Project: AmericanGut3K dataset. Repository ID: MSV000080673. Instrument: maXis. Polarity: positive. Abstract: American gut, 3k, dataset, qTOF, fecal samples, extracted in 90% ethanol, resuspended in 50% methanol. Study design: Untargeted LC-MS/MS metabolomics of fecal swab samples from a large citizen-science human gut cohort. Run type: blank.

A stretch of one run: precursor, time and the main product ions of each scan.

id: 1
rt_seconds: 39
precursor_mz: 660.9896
mz: [95.084, 331.953, 403.882, 423.005, 448.933, 454.833, 456.864, 462.872, 470.779, 475.814, 482.868, 507.784, 519.255, 610.808, 616.953, 637.009, 657.785, 660.989]
h: [55, 47, 51, 55, 57, 35, 47, 67, 37, 41, 43, 39, 43, 61, 33, 55, 35, 100]

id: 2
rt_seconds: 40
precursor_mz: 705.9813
mz: [84.081, 266.935, 331.943, 351.920, 365.922, 420.811, 455.989, 462.980, 487.765, 500.785, 520.992, 537.993, 560.907, 562.022, 566.174, 591.976, 602.018, 603.035, 604.016, 618.071, 622.022, 623.028, 628.849, 635.234, 639.998, 643.929, 644.008, 644.987, 645.021, 646.021, 646.631, 685.969, 687.831, 688.232, 703.977, 705.978]
h: [7, 9, 8, 7, 8, 7, 10, 7, 6, 9, 7, 6, 7, 8, 7, 10, 23, 11, 6, 9, 12, 7, 11, 5, 11, 9, 98, 18, 14, 19, 9, 12, 6, 11, 12, 100]

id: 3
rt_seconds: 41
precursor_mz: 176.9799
mz: [82.024, 106.086, 125.000, 128.951, 135.944, 146.937, 146.961, 150.014, 153.953, 154.016, 157.986, 158.963, 167.027]
h: [42, 47, 80, 51, 73, 40, 45, 100, 49, 36, 29, 53, 45]

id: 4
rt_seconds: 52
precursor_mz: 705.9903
mz: [261.904, 328.829, 329.063, 329.255, 377.250, 378.811, 381.923, 415.986, 491.037, 494.932, 496.826, 506.781, 531.977, 536.163, 545.736, 572.702, 583.979, 589.576, 590.920, 601.825, 602.011, 603.028, 620.667, 622.035, 629.654, 644.008, 644.885, 644.927, 645.016, 646.015, 653.195, 654.699, 660.375, 677.977, 684.987, 705.986]
h: [4, 3, 5, 4, 4, 4, 4, 4, 4, 4, 4, 4, 6, 4, 4, 4, 5, 5, 4, 3, 18, 5, 6, 12, 3, 100, 4, 5, 16, 8, 4, 6, 7, 10, 4, 34]

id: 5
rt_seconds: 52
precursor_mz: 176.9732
mz: [80.056, 97.102, 106.993, 112.991, 113.031, 116.003, 118.941, 125.007, 128.950, 130.942, 147.946, 147.961, 149.984, 153.955, 157.999, 161.076, 165.033, 166.985, 176.975]
h: [26, 47, 47, 40, 49, 26, 44, 54, 43, 37, 47, 36, 37, 29, 36, 33, 40, 37, 100]

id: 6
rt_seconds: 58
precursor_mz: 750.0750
mz: [129.052, 130.057, 146.018, 226.975, 246.830, 249.997, 298.896, 311.867, 315.855, 347.931, 351.229, 373.973, 378.777, 385.828, 394.968, 452.957, 479.123, 494.710, 503.001, 508.841, 582.016, 598.405, 607.903, 622.023, 623.035, 630.721, 651.622, 680.809, 696.905, 705.985, 723.997, 728.960, 729.956]
h: [100, 9, 8, 6, 7, 14, 11, 5, 8, 6, 6, 7, 6, 7, 10, 6, 5, 8, 7, 7, 7, 8, 7, 9, 6, 5, 6, 5, 5, 11, 7, 8, 15]

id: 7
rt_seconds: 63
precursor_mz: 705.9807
mz: [84.911, 88.111, 245.938, 264.939, 270.918, 350.946, 373.969, 402.781, 417.977, 467.779, 470.782, 477.981, 515.887, 517.957, 522.001, 540.006, 563.023, 582.018, 597.213, 602.026, 603.054, 605.017, 624.756, 638.823, 644.010, 644.744, 645.005, 646.024, 657.994, 662.025, 666.032, 676.717, 684.608, 704.001, 705.985]
h: [5, 6, 6, 7, 6, 7, 5, 7, 6, 6, 4, 6, 7, 4, 4, 7, 8, 20, 7, 24, 9, 5, 5, 4, 100, 5, 10, 5, 8, 5, 5, 5, 4, 8, 58]

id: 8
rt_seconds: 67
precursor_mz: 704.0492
mz: [83.021, 102.964, 185.977, 212.908, 245.047, 247.938, 250.983, 297.944, 350.941, 372.912, 437.710, 496.654, 519.012, 529.957, 534.772, 559.703, 562.008, 582.023, 583.023, 602.015, 603.030, 611.985, 620.953, 637.986, 644.007, 644.108, 645.017, 645.820, 646.006, 649.782, 656.158, 659.981, 679.010, 686.298]
h: [5, 7, 8, 6, 7, 9, 10, 7, 7, 9, 8, 11, 6, 8, 6, 6, 5, 9, 8, 32, 6, 7, 7, 5, 100, 6, 21, 7, 11, 7, 7, 11, 6, 9]

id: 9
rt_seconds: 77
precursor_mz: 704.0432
mz: [84.910, 165.975, 244.910, 330.951, 349.829, 376.826, 393.971, 453.993, 475.993, 491.729, 495.771, 508.828, 542.001, 557.756, 558.027, 577.953, 582.016, 594.604, 602.016, 604.107, 622.031, 633.739, 644.008, 644.986, 645.021, 650.537, 665.993, 685.862]
h: [6, 11, 8, 8, 6, 6, 6, 5, 10, 6, 7, 5, 8, 5, 9, 6, 6, 6, 25, 6, 9, 6, 100, 14, 30, 6, 8, 6]

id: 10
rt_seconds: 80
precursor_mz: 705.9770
mz: [82.944, 84.909, 86.095, 129.053, 266.923, 269.940, 287.949, 289.937, 300.941, 312.923, 321.924, 332.939, 367.944, 402.801, 457.982, 518.004, 537.764, 578.533, 582.010, 602.025, 603.027, 604.023, 609.981, 622.021, 629.596, 635.987, 638.165, 644.010, 645.008, 645.435, 646.017, 677.992, 687.212, 687.973, 704.022, 705.982]
h: [5, 6, 5, 8, 8, 8, 5, 7, 6, 7, 7, 6, 7, 8, 11, 14, 8, 6, 27, 34, 25, 5, 7, 12, 5, 6, 5, 100, 26, 5, 9, 7, 7, 6, 6, 74]

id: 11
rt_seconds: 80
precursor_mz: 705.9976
mz: [84.958, 98.077, 227.962, 246.935, 272.943, 373.963, 391.978, 402.834, 421.156, 428.747, 455.019, 497.999, 499.031, 500.001, 582.019, 597.968, 600.673, 601.903, 602.024, 603.021, 628.709, 643.920, 644.007, 645.015, 646.004, 657.978, 677.989, 684.719, 685.968, 691.647, 705.988]
h: [7, 10, 12, 7, 7, 6, 8, 6, 7, 10, 13, 7, 9, 6, 9, 6, 7, 8, 41, 21, 6, 10, 100, 13, 11, 5, 9, 6, 9, 10, 53]

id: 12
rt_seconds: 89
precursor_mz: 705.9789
mz: [84.082, 84.914, 118.871, 168.000, 244.925, 282.982, 290.926, 318.948, 402.865, 416.777, 421.129, 518.030, 542.000, 553.959, 562.007, 562.973, 602.037, 603.025, 603.831, 615.966, 622.033, 635.157, 644.012, 645.013, 657.986, 681.942, 705.986]
h: [9, 7, 7, 5, 5, 4, 5, 5, 6, 6, 5, 5, 5, 6, 5, 4, 20, 6, 5, 7, 4, 9, 100, 23, 7, 5, 20]

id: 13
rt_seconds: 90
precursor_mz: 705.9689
mz: [84.079, 212.977, 269.860, 274.921, 288.813, 331.952, 337.210, 344.818, 365.870, 393.964, 455.987, 470.847, 500.788, 521.995, 539.999, 559.945, 573.998, 581.970, 582.011, 602.035, 604.045, 616.981, 618.372, 619.073, 620.648, 622.027, 623.020, 633.980, 640.052, 643.949, 644.008, 645.016, 685.977, 686.013, 704.009, 705.976]
h: [5, 6, 5, 5, 6, 6, 7, 6, 6, 5, 8, 5, 6, 5, 5, 5, 9, 5, 7, 14, 5, 5, 12, 6, 6, 8, 5, 4, 8, 10, 100, 24, 7, 5, 5, 39]

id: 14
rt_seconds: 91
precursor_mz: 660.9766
mz: [308.969, 325.166, 391.108, 393.970, 407.369, 488.800, 551.800, 575.899, 578.689, 580.798, 609.320, 616.100, 635.727, 641.493]
h: [63, 80, 97, 100, 80, 54, 57, 69, 46, 51, 49, 46, 71, 91]

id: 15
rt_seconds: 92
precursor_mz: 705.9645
mz: [83.020, 89.099, 163.144, 207.924, 283.929, 294.946, 301.673, 315.987, 324.944, 327.961, 328.948, 356.119, 371.972, 391.970, 415.982, 418.836, 438.847, 455.960, 456.977, 467.262, 512.782, 517.990, 582.005, 584.026, 587.950, 593.961, 602.021, 622.044, 637.971, 644.018, 645.016, 646.016, 681.999, 703.970]
h: [8, 5, 9, 6, 6, 9, 5, 6, 6, 6, 8, 6, 6, 9, 5, 6, 5, 6, 6, 7, 6, 5, 13, 8, 10, 7, 34, 10, 16, 100, 25, 8, 5, 6]

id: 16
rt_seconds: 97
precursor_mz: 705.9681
mz: [84.912, 185.946, 287.952, 311.196, 332.936, 338.007, 346.850, 348.789, 356.899, 457.990, 483.965, 582.016, 602.030, 622.022, 633.681, 644.009, 644.188, 645.008, 688.020]
h: [5, 7, 12, 6, 6, 6, 6, 8, 5, 9, 5, 12, 12, 10, 9, 100, 8, 25, 8]

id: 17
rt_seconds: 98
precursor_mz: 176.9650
mz: [84.953, 91.054, 114.089, 118.086, 119.048, 125.003, 128.951, 130.066, 146.960, 149.984, 153.955, 153.978, 158.959, 168.927]
h: [49, 35, 39, 65, 100, 37, 73, 39, 71, 39, 41, 45, 51, 63]

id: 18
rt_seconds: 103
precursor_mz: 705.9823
mz: [84.961, 190.969, 243.935, 288.931, 331.010, 351.012, 355.216, 364.054, 391.977, 412.743, 425.935, 455.174, 455.988, 466.771, 475.992, 476.451, 500.001, 501.065, 517.992, 518.796, 519.012, 521.999, 539.997, 548.799, 569.695, 582.028, 583.854, 601.927, 602.015, 622.026, 623.027, 644.015, 646.033, 653.061, 703.984, 705.981]
h: [5, 4, 4, 4, 5, 4, 4, 5, 5, 3, 5, 5, 3, 4, 4, 6, 5, 4, 3, 4, 3, 4, 4, 4, 4, 14, 3, 6, 20, 11, 4, 100, 4, 4, 5, 49]

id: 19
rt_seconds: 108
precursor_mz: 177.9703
mz: [91.054, 109.061, 119.051, 121.097, 122.014, 135.944, 150.015, 155.958, 158.000, 159.964, 161.010, 172.943]
h: [23, 25, 100, 30, 27, 14, 23, 21, 16, 25, 19, 23]

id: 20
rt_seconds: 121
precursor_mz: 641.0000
mz: [158.964, 186.964, 294.919, 306.935, 309.911, 316.954, 354.850, 373.965, 393.040, 429.315, 430.821, 448.824, 459.138, 479.939, 492.290, 499.993, 509.853, 518.030, 529.699, 538.014, 540.998, 555.834, 557.973, 596.008, 601.937, 602.023, 606.193, 613.711, 617.974, 641.000]
h: [14, 11, 14, 16, 16, 22, 16, 15, 12, 12, 20, 17, 15, 15, 33, 16, 16, 18, 13, 17, 14, 13, 14, 13, 14, 50, 13, 17, 18, 100]

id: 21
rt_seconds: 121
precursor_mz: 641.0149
mz: [277.948, 281.918, 288.932, 289.968, 292.926, 332.935, 372.247, 393.967, 436.835, 456.982, 517.990, 519.992, 540.984, 541.932, 554.729, 579.926, 582.010, 594.960, 601.997, 602.061, 623.036, 639.244]
h: [79, 100, 76, 88, 94, 61, 55, 73, 61, 94, 61, 100, 55, 55, 55, 73, 79, 51, 55, 85, 70, 64]

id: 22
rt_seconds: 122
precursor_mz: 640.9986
mz: [152.056, 263.943, 315.012, 322.811, 339.030, 362.838, 394.859, 433.976, 455.982, 461.314, 477.987, 479.793, 494.920, 497.843, 518.005, 529.231, 539.999, 558.020, 560.729, 572.535, 600.798, 602.037, 617.991]
h: [95, 43, 63, 60, 50, 50, 72, 47, 65, 100, 57, 65, 60, 50, 65, 40, 47, 55, 80, 63, 57, 72, 43]

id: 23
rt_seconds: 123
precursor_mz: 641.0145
mz: [115.047, 140.071, 167.020, 200.962, 222.921, 246.923, 249.927, 253.726, 264.935, 265.947, 278.892, 291.880, 301.879, 338.848, 341.227, 355.129, 369.013, 371.959, 384.808, 388.013, 393.969, 394.880, 413.324, 414.957, 428.838, 459.978, 470.805, 518.016, 543.003, 549.533, 581.998, 602.010, 602.064, 620.837, 637.949, 641.007]
h: [34, 34, 39, 27, 30, 24, 22, 57, 27, 39, 34, 25, 23, 30, 23, 43, 20, 19, 19, 35, 27, 22, 22, 19, 19, 27, 22, 29, 24, 35, 22, 27, 20, 24, 58, 100]

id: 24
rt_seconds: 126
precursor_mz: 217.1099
mz: [113.032, 138.962, 142.994, 179.057, 183.091, 184.093, 186.878, 193.000, 193.945, 201.967, 217.107]
h: [8, 8, 10, 6, 8, 12, 10, 5, 8, 9, 100]

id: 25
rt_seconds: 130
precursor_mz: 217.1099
mz: [102.125, 103.026, 111.079, 131.070, 133.928, 140.901, 141.052, 169.948, 171.943, 178.985, 193.000, 202.137, 208.937]
h: [56, 100, 81, 100, 69, 44, 83, 50, 56, 53, 53, 83, 92]

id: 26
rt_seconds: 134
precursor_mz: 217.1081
mz: [151.930, 155.070, 163.113, 172.057, 188.972, 193.980, 201.022]
h: [82, 51, 97, 97, 44, 62, 100]

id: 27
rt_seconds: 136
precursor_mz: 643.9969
mz: [184.964, 203.057, 212.912, 249.968, 263.927, 265.079, 267.926, 296.861, 310.932, 314.010, 331.917, 335.209, 367.137, 395.970, 449.065, 464.852, 501.979, 518.005, 521.877, 538.025, 539.998, 542.004, 562.044, 563.069, 571.424, 580.182, 581.992, 582.770, 602.024, 637.987, 638.976, 640.611, 641.001, 641.444, 641.509, 642.010]
h: [27, 24, 24, 26, 21, 37, 22, 36, 22, 24, 37, 26, 38, 27, 31, 41, 28, 21, 26, 31, 26, 21, 23, 21, 30, 21, 29, 22, 62, 21, 28, 26, 100, 42, 45, 37]

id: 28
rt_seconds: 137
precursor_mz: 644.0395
mz: [97.028, 206.965, 208.951, 224.949, 255.983, 286.966, 290.944, 310.039, 311.948, 331.957, 346.828, 365.128, 396.966, 404.826, 415.860, 448.801, 476.822, 477.993, 540.013, 540.974, 557.768, 561.271, 562.020, 582.004, 602.018, 602.977, 617.980, 641.004, 641.093, 641.497, 642.499]
h: [23, 26, 26, 27, 31, 21, 21, 20, 24, 24, 18, 21, 17, 15, 17, 17, 13, 17, 14, 15, 16, 17, 25, 19, 49, 20, 21, 100, 17, 28, 19]

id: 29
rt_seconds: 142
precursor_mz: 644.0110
mz: [150.857, 152.895, 206.963, 242.919, 266.872, 304.782, 322.939, 349.051, 403.061, 413.987, 417.413, 476.679, 488.764, 536.981, 562.033, 574.977, 602.029, 608.919, 616.031, 617.988, 627.437, 635.886, 636.976, 640.940, 641.005, 641.512, 641.740, 644.016]
h: [5, 3, 5, 4, 3, 3, 4, 4, 5, 4, 4, 4, 3, 6, 4, 5, 25, 5, 3, 5, 3, 4, 3, 5, 11, 4, 6, 100]

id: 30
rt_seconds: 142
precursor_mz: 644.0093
mz: [179.956, 220.060, 254.924, 354.938, 368.055, 444.902, 447.984, 449.072, 453.863, 455.989, 460.848, 474.823, 489.923, 500.923, 509.862, 522.003, 522.649, 533.365, 540.013, 543.894, 545.770, 562.023, 576.890, 580.906, 581.425, 598.708, 602.015, 616.388, 617.984, 618.521, 624.766, 641.014, 641.525, 644.011]
h: [3, 3, 2, 2, 2, 2, 3, 3, 2, 2, 3, 2, 2, 2, 2, 3, 2, 3, 2, 2, 2, 2, 2, 2, 2, 2, 12, 3, 2, 3, 2, 7, 8, 100]
